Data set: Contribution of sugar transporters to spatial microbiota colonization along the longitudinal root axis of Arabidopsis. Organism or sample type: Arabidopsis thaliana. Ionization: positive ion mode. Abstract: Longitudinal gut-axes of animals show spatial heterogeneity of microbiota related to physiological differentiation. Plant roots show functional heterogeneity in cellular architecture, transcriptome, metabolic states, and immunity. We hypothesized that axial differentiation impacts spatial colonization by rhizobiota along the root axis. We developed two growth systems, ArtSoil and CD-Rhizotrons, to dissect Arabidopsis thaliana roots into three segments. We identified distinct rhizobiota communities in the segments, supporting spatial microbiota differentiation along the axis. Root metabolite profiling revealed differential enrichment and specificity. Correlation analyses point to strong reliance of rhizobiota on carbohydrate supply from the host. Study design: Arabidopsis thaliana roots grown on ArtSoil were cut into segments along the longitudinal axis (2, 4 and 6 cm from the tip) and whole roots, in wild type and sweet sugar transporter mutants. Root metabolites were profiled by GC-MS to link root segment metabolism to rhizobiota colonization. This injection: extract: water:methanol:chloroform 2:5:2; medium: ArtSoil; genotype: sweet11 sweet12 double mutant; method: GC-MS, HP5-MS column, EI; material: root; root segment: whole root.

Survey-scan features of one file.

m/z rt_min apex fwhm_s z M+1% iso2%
231.1 14.29 1.8e4 2 - - -
143.0 14.29 1.4e4 3 1 19 24
247.1 14.29 1.1e4 6 1 27 -
205.1 14.29 9.2e3 3 - - -
218.1 14.29 9.2e3 4 - - -
116.0 14.29 8.9e3 3 - - -
176.0 14.29 7.8e3 2 - - -
264.1 14.29 6.2e3 2 - - -
200.0 14.29 5.9e3 2 - - -
288.1 14.29 5.8e3 2 - - -
232.1 14.29 5.1e3 2 - - -
244.1 14.29 4.9e3 3 - - -
230.1 14.29 4.8e3 2 - - -
190.0 14.29 4.5e3 3 - - -
215.1 14.29 4.4e3 3 - - -
216.1 14.29 4.4e3 2 - - -
226.1 14.29 3.6e3 2 - - -
272.0 14.29 3.6e3 3 - - -
128.0 14.29 3.5e3 4 - - -
347.1 14.29 3.4e3 6 - - -
192.0 14.29 2.8e3 3 - - -
234.0 14.29 2.6e3 2 - - -
257.1 14.29 6.1e3 4 - - -
258.0 14.29 5.7e3 3 - - -
113.0 14.29 3.5e3 3 - - -
229.1 14.29 3.2e3 2 - - -
83.0 14.29 2.8e3 9 - - -
259.0 14.29 2.7e3 3 - - -
406.1 14.29 2.6e3 2 - - -
203.1 14.29 3.7e3 4 - - -
333.1 14.31 3.2e3 5 1 32 -
275.1 14.32 3.8e3 3 - - -
210.9 14.32 2.9e3 2 - - -
336.1 14.35 3.0e3 4 - - -
192.0 14.36 2.9e3 3 - - -
279.1 14.36 6.4e3 2 1 24 -
295.1 14.39 1.2e4 1 1 30 16
175.0 14.39 5.0e3 3 - - -
369.1 14.39 5.0e3 2 - - -
159.0 14.39 3.3e3 3 - - -
207.0 14.39 1.2e4 2 1 21 13
281.0 14.39 9.9e3 2 1 26 20
219.1 14.39 5.9e3 2 - - -
242.0 14.39 3.5e3 2 - - -
355.0 14.39 3.1e3 2 1 31 28
335.1 14.39 9.0e3 7 - - -
243.1 14.39 5.3e3 8 - - -
271.1 14.39 4.2e3 2 - - -
345.1 14.40 3.2e3 3 - - -
307.1 14.40 3.1e3 2 1 26 -
227.1 14.44 7.2e3 2 - - -
84.0 14.44 4.9e3 3 - - -
156.0 14.44 4.0e3 2 - - -
202.1 14.44 3.5e3 2 - - -
187.0 14.44 2.9e3 2 - - -
186.0 14.44 2.7e3 2 - - -
241.1 14.46 3.0e3 2 - - -
179.1 14.47 1.6e4 2 - - -
180.0 14.47 4.0e3 2 - - -
247.1 14.50 3.1e3 3 - - -
129.0 14.50 1.4e4 3 - - -
245.1 14.50 1.3e4 2 - - -
288.1 14.50 3.2e3 2 - - -
176.0 14.50 3.2e3 3 - - -
246.1 14.51 5.7e3 3 - - -
231.1 14.51 4.9e3 3 - - -
258.0 14.51 3.2e3 3 - - -
172.0 14.51 3.4e3 4 - - -
307.1 14.53 2.4e4 2 1 30 16
242.0 14.53 5.3e3 2 - - -
389.1 14.53 4.1e3 2 1 37 22
364.1 14.53 3.0e3 3 - - -
305.1 14.59 2.3e4 2 1 35 -
220.1 14.59 2.2e4 2 - - -
365.2 14.59 1.1e4 2 1 36 16
221.1 14.59 1.0e4 2 - - -
89.0 14.59 8.2e3 3 - - -
301.1 14.59 5.7e3 2 - - -
361.1 14.59 5.1e3 2 1 38 25
163.0 14.59 4.3e3 2 - - -
233.0 14.59 4.0e3 2 - - -
197.0 14.59 3.9e3 2 - - -
222.0 14.59 3.4e3 2 - - -
177.0 14.59 3.0e3 3 - - -
406.1 14.59 2.7e3 2 1 37 -
299.1 14.59 2.6e3 4 - - -
307.1 14.59 2.1e4 3 1 29 14
229.1 14.59 1.7e4 2 - - -
435.2 14.59 9.2e3 2 1 34 18
169.0 14.59 7.3e3 2 - - -
271.0 14.59 5.4e3 2 - - -
345.1 14.59 5.3e3 2 1 36 -
135.0 14.59 4.2e3 3 - - -
375.1 14.59 4.1e3 2 - - -
291.1 14.59 3.5e3 2 - - -
270.0 14.59 2.7e3 2 - - -
451.2 14.59 2.7e3 2 1 37 23
466.2 14.59 2.5e3 2 - - -
101.0 14.59 2.3e4 2 - - -
191.1 14.59 2.0e4 2 1 18 10
159.0 14.59 2.0e4 2 - - -
102.0 14.59 1.8e4 2 - - -
143.0 14.59 1.8e4 2 - - -
335.1 14.59 1.2e4 2 1 37 12
230.1 14.59 1.1e4 2 - - -
85.0 14.59 7.0e3 2 - - -
71.1 14.59 5.7e3 2 - - -
118.0 14.59 5.1e3 2 - - -
185.0 14.59 4.9e3 2 - - -
113.0 14.59 4.7e3 3 - - -
87.0 14.59 4.6e3 2 - - -
61.0 14.59 3.7e3 3 - - -
273.1 14.59 3.5e3 2 - - -
290.1 14.59 2.8e3 2 - - -
99.0 14.60 2.3e4 2 - - -
259.1 14.60 2.1e4 2 - - -
246.1 14.60 1.8e4 2 - - -
203.1 14.60 1.7e4 2 - - -
158.0 14.60 1.7e4 2 - - -
242.1 14.60 1.7e4 2 - - -
318.1 14.60 1.7e4 2 - - -
115.1 14.60 1.7e4 2 - - -
288.1 14.60 1.6e4 2 - - -
260.1 14.60 1.5e4 2 - - -
215.1 14.60 1.4e4 2 - - -
302.1 14.60 1.3e4 2 - - -
175.0 14.60 1.3e4 2 - - -
315.1 14.60 1.2e4 2 - - -
257.1 14.60 1.1e4 2 - - -
231.1 14.60 1.1e4 2 - - -
86.0 14.60 1.1e4 2 - - -
186.1 14.60 1.1e4 2 - - -
329.1 14.60 1.0e4 1 - - -
200.0 14.60 1.0e4 2 - - -
303.1 14.60 9.6e3 2 - - -
134.0 14.60 9.1e3 3 - - -
314.1 14.60 8.4e3 2 - - -
216.1 14.60 8.3e3 2 - - -
70.0 14.60 8.2e3 2 - - -
285.1 14.60 7.3e3 2 - - -
199.0 14.60 7.3e3 2 - - -
141.0 14.60 7.2e3 2 - - -
142.0 14.60 6.9e3 4 - - -
155.0 14.60 6.8e3 2 - - -
160.0 14.60 6.8e3 2 - - -
289.1 14.60 6.3e3 2 - - -
214.1 14.60 6.2e3 2 - - -
228.0 14.60 5.9e3 2 - - -
144.0 14.60 5.8e3 2 - - -
198.0 14.60 5.5e3 2 - - -
114.0 14.60 5.1e3 2 - - -
213.0 14.60 5.1e3 2 - - -
156.0 14.60 5.1e3 2 - - -
241.1 14.60 5.0e3 2 - - -
232.0 14.60 4.8e3 2 - - -
145.1 14.60 4.7e3 2 - - -
304.1 14.60 4.5e3 1 - - -
208.1 14.60 4.4e3 2 - - -
119.0 14.60 4.3e3 3 - - -
161.0 14.60 4.2e3 2 - - -
341.1 14.60 3.6e3 2 - - -
227.0 14.60 3.5e3 2 - - -
170.1 14.60 3.5e3 2 - - -
176.0 14.60 3.5e3 2 - - -
272.1 14.60 3.3e3 2 - - -
287.1 14.60 2.6e3 2 - - -
240.0 14.60 2.6e3 2 - - -
84.0 14.60 8.7e3 2 - - -
286.0 14.60 3.5e3 2 - - -
128.0 14.60 3.1e3 3 - - -
98.0 14.60 3.0e3 2 - - -
256.0 14.60 2.6e3 2 - - -
269.1 14.60 2.6e3 2 - - -
340.1 14.60 2.5e3 1 - - -
364.1 14.61 2.5e3 3 - - -
97.0 14.62 3.6e3 3 - - -
83.0 14.62 3.0e3 2 - - -
82.1 14.62 2.7e3 2 - - -
96.0 14.63 2.7e3 2 - - -
403.2 14.64 9.3e3 2 1 41 26
503.3 14.64 9.1e3 2 1 47 -
505.3 14.64 2.9e3 2 1 35 -
482.2 14.68 2.8e3 2 1 51 -
236.0 14.68 6.0e3 2 1 26 17
289.1 14.68 3.7e3 3 - - -
435.2 14.68 3.7e3 3 1 47 -
347.1 14.69 3.0e3 6 - - -
257.1 14.69 3.1e3 3 - - -
317.1 14.69 5.3e3 3 - - -
203.1 14.70 1.7e4 3 - - -
169.0 14.70 1.1e4 3 - - -
290.1 14.70 8.4e3 2 - - -
287.1 14.70 6.2e3 2 1 31 -
178.0 14.70 5.5e3 2 - - -
271.1 14.70 5.3e3 3 - - -
303.1 14.70 4.6e3 4 - - -
361.2 14.70 3.8e3 3 - - -
397.1 14.70 2.9e3 2 1 33 22
369.1 14.70 2.9e3 2 - - -
335.1 14.70 2.6e3 2 - - -
146.1 14.70 1.5e4 3 - - -
377.2 14.70 1.3e4 2 1 34 25
116.0 14.70 8.9e3 3 - - -
345.1 14.70 5.6e3 3 - - -
87.0 14.70 4.9e3 2 - - -
185.0 14.70 3.0e3 3 - - -
273.1 14.70 2.9e3 3 - - -
81.0 14.70 2.7e3 3 - - -
368.1 14.70 2.6e3 2 - - -
255.0 14.70 2.5e3 3 - - -
188.0 14.72 7.8e3 3 - - -
241.1 14.72 3.5e3 4 - - -
177.1 14.75 1.4e4 2 - - -
102.0 14.75 1.1e4 2 - - -
142.0 14.75 9.4e3 2 - - -
145.0 14.75 9.1e3 2 - - -
115.0 14.75 8.4e3 3 - - -
247.1 14.75 7.0e3 5 - - -
265.1 14.75 6.2e3 2 - - -
270.1 14.75 6.0e3 2 - - -
170.0 14.75 4.1e3 2 - - -
67.0 14.75 3.0e3 3 - - -
190.1 14.75 2.3e4 2 - - -
163.0 14.75 2.1e4 2 1 18 11
365.2 14.75 1.9e4 2 - - -
143.0 14.75 1.8e4 2 - - -
306.1 14.75 1.7e4 2 - - -
234.1 14.75 1.7e4 2 - - -
232.1 14.75 1.6e4 2 - - -
374.2 14.75 1.6e4 2 1 29 -
300.1 14.75 1.5e4 2 1 26 -
101.0 14.75 1.5e4 2 - - -
278.1 14.75 1.4e4 2 - - -
246.1 14.75 1.4e4 2 - - -
269.1 14.75 1.3e4 2 - - -
114.0 14.75 1.2e4 2 - - -
293.1 14.75 1.1e4 2 1 23 -
275.1 14.75 1.0e4 2 - - -
186.1 14.75 1.0e4 2 - - -
343.2 14.75 1.0e4 2 - - -
210.1 14.75 9.9e3 2 1 23 16
276.1 14.75 8.8e3 2 - - -
83.0 14.75 8.8e3 2 - - -
202.1 14.75 8.6e3 2 - - -
245.1 14.75 7.9e3 2 - - -
333.1 14.75 7.2e3 2 - - -
279.1 14.75 7.0e3 2 1 26 -
256.1 14.75 6.6e3 2 - - -
242.1 14.75 6.4e3 2 - - -
222.0 14.75 6.3e3 2 - - -
268.1 14.75 5.2e3 2 - - -
260.1 14.75 5.2e3 2 - - -
235.1 14.75 5.2e3 2 - - -
358.2 14.75 5.0e3 2 - - -
113.0 14.75 4.9e3 2 - - -
82.0 14.75 4.2e3 3 - - -
334.1 14.75 3.8e3 2 - - -
330.1 14.75 3.8e3 2 - - -
432.2 14.75 3.7e3 3 - - -
240.1 14.75 3.5e3 2 - - -
209.0 14.75 3.5e3 2 - - -
248.1 14.75 3.0e3 2 - - -
61.0 14.75 2.8e3 6 - - -
316.1 14.75 2.7e3 2 - - -
433.2 14.75 2.7e3 3 - - -
389.1 14.75 2.6e3 2 - - -
221.1 14.75 2.2e4 2 - - -
292.1 14.75 1.8e4 2 - - -
244.1 14.75 1.4e4 2 - - -
376.2 14.75 1.3e4 2 - - -
173.0 14.75 1.1e4 3 - - -
332.2 14.75 1.0e4 2 - - -
172.1 14.75 1.0e4 2 - - -
366.2 14.75 8.3e3 2 1 38 -
344.1 14.75 8.2e3 2 - - -
466.2 14.75 8.1e3 2 1 40 23
464.2 14.75 7.9e3 2 1 39 -
215.1 14.75 7.7e3 2 - - -
132.0 14.75 7.7e3 3 - - -
302.1 14.75 6.5e3 2 - - -
422.2 14.75 4.8e3 2 - - -
304.1 14.75 4.6e3 2 - - -
390.2 14.75 4.5e3 2 - - -
144.0 14.75 4.4e3 2 - - -
259.1 14.75 4.3e3 2 - - -
448.2 14.75 3.7e3 2 - - -
152.0 14.75 3.4e3 2 - - -
336.1 14.75 3.2e3 2 1 31 14
261.1 14.75 3.1e3 2 - - -
346.1 14.75 3.0e3 2 - - -
223.0 14.75 3.0e3 3 1 27 -
168.0 14.75 2.7e3 2 - - -
554.3 14.75 2.6e3 2 1 56 -
359.1 14.75 2.5e3 2 - - -
80.0 14.76 2.6e3 3 - - -
227.1 14.79 4.7e3 2 - - -
258.1 14.80 3.6e3 3 - - -
100.0 14.80 2.2e4 2 - - -
228.1 14.80 2.0e4 2 - - -
86.0 14.80 1.3e4 2 - - -
158.1 14.80 8.4e3 2 - - -
215.1 14.80 5.1e3 2 - - -
151.1 14.80 4.6e3 2 - - -
200.1 14.80 2.0e4 2 - - -
434.3 14.80 1.4e4 2 1 44 23
140.0 14.80 1.4e4 2 - - -
329.2 14.80 1.1e4 2 - - -
146.1 14.80 9.0e3 2 - - -
202.1 14.80 8.7e3 2 - - -
214.1 14.80 8.4e3 2 - - -
115.0 14.80 8.4e3 2 - - -
88.0 14.80 8.0e3 2 - - -
273.1 14.80 6.8e3 2 - - -
114.1 14.80 6.4e3 2 - - -
186.1 14.80 6.0e3 2 - - -
419.3 14.80 5.3e3 2 1 41 20
72.1 14.80 5.2e3 4 - - -
112.0 14.80 5.1e3 2 - - -
272.1 14.80 4.2e3 2 - - -
85.1 14.80 2.9e3 2 - - -
213.1 14.80 2.7e3 2 - - -
391.2 14.80 2.7e3 2 - - -
166.0 14.80 2.6e3 2 - - -
172.0 14.81 8.5e3 2 - - -
330.2 14.81 6.4e3 2 - - -
304.1 14.81 2.9e3 3 - - -
246.1 14.81 2.9e3 3 - - -
188.1 14.81 2.4e4 2 - - -
403.2 14.81 6.6e3 2 1 42 25
429.2 14.81 4.5e3 2 - - -
518.3 14.81 1.6e4 1 1 54 29
428.2 14.81 9.4e3 2 - - -
357.1 14.81 3.1e3 2 1 38 -
503.2 14.81 2.9e3 1 1 45 -
430.2 14.81 2.6e3 2 1 46 -
155.1 14.82 1.3e4 3 - - -
254.1 14.82 2.0e4 2 1 25 14
303.1 14.82 5.7e3 2 - - -
356.1 14.82 3.1e3 2 - - -
298.0 14.86 2.9e3 2 - - -
242.0 14.86 7.7e3 2 - - -
389.1 14.86 5.7e3 2 - - -
316.1 14.86 4.8e3 2 - - -
390.1 14.86 2.6e3 2 - - -
132.0 14.88 5.4e3 2 - - -
145.0 14.88 3.7e3 3 - - -
299.2 14.88 1.1e4 2 1 32 -
210.1 14.89 1.3e4 2 1 22 13
228.1 14.89 6.5e3 2 - - -
293.1 14.90 5.3e3 2 - - -
324.1 14.90 3.3e3 2 1 33 9
135.0 14.90 2.7e3 3 - - -
309.1 14.90 2.7e3 2 - - -
91.0 14.90 3.3e3 3 - - -
186.0 14.90 3.0e3 2 - - -
169.0 14.90 2.8e3 3 - - -
232.1 14.90 2.7e3 3 - - -
204.1 14.90 1.7e4 3 - - -
233.1 14.90 1.0e4 2 - - -
235.1 14.90 7.0e3 2 1 25 14
308.1 14.90 4.0e3 2 - - -
177.0 14.90 3.8e3 2 - - -
292.1 14.90 2.8e3 2 - - -
133.0 14.91 2.3e4 2 - - -
117.0 14.91 2.2e4 3 1 15 17
229.1 14.91 2.0e4 2 - - -
189.0 14.91 1.7e4 3 - - -
89.0 14.91 9.7e3 3 - - -
307.1 14.91 9.7e3 2 - - -
191.1 14.91 8.9e3 3 - - -
277.1 14.91 8.7e3 2 - - -
305.1 14.91 7.5e3 3 - - -
230.1 14.91 6.8e3 2 - - -
201.1 14.91 6.8e3 3 - - -
163.0 14.91 4.8e3 2 - - -
231.1 14.91 4.4e3 3 - - -
306.1 14.91 3.5e3 3 - - -
278.1 14.91 3.4e3 2 - - -
214.1 14.91 3.4e3 2 - - -
173.0 14.91 2.6e3 3 - - -
291.1 14.91 7.8e3 2 - - -
221.1 14.91 5.0e3 5 - - -
190.0 14.91 4.9e3 3 - - -
102.0 14.91 3.3e3 3 - - -
234.1 14.91 3.2e3 2 - - -
274.1 14.91 3.1e3 2 - - -
203.1 14.92 4.0e3 4 - - -
202.1 14.93 1.1e4 2 - - -
328.1 14.93 5.4e3 2 1 29 -
268.1 14.93 4.6e3 3 - - -
192.0 14.95 3.1e3 2 - - -
100.1 14.95 1.7e4 2 - - -
179.0 14.95 1.3e4 2 - - -
382.2 14.95 4.8e3 2 - - -
355.1 14.95 4.3e3 2 - - -
180.1 14.95 3.4e3 2 - - -
265.1 14.95 3.0e3 2 - - -
354.2 14.95 7.5e3 2 - - -
333.1 14.95 2.7e3 3 - - -
245.1 14.96 2.7e3 5 - - -
